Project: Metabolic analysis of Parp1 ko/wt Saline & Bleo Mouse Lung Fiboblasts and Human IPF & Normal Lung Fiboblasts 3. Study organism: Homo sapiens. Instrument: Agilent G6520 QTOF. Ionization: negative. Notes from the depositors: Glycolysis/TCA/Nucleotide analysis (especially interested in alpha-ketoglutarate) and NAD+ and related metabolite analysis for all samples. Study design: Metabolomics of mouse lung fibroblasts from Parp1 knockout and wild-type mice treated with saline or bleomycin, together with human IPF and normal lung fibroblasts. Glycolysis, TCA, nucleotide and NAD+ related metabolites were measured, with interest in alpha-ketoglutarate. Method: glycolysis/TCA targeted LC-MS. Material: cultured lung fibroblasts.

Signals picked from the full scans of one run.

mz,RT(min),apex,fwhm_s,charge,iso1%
436.077,14.65,8.0e2,14,-,-
417.002,14.68,1.9e3,18,-,-
184.001,14.68,1.8e3,16,-,-
648.465,14.68,1.4e3,49,-,-
208.019,14.68,1.2e3,24,-,-
208.986,14.70,9.0e2,8,-,-
227.984,14.71,2.5e3,27,-,-
958.512,14.75,1.5e3,43,1,64
299.002,14.75,8.0e2,8,-,-
619.432,14.76,2.1e3,27,1,42
617.418,14.76,9.6e2,33,-,-
966.516,14.76,8.4e2,16,-,-
129.026,14.78,1.3e3,8,-,-
283.944,14.78,1.0e3,26,-,-
228.991,14.80,2.3e3,7,-,-
99.008,14.80,2.0e3,44,-,-
208.983,14.80,1.1e3,8,-,-
191.019,14.80,9.4e2,36,-,-
253.216,14.80,7.9e2,69,-,-
904.463,14.81,1.6e3,19,-,-
171.101,14.81,1.3e3,15,-,-
136.892,14.83,1.5e3,60,-,-
274.053,14.83,9.1e2,6,-,-
116.071,14.83,8.4e2,16,-,-
248.045,14.83,7.6e2,8,-,-
157.122,14.85,2.1e3,123,-,-
559.472,14.85,8.5e2,20,1,51
210.930,14.86,1.1e3,21,-,-
535.471,14.86,8.2e2,21,-,-
957.506,14.86,8.2e2,6,-,-
904.963,14.88,8.1e2,19,-,-
903.459,14.90,2.3e3,21,2,87
966.508,14.90,9.1e2,36,-,-
274.048,14.90,8.3e2,6,-,-
189.988,14.91,1.1e3,20,-,-
227.201,14.93,1.1e3,52,-,-
227.993,14.94,8.2e2,7,-,-
967.517,14.96,9.6e2,39,-,-
151.027,14.99,1.4e3,55,-,-
182.057,15.01,3.0e3,16,-,-
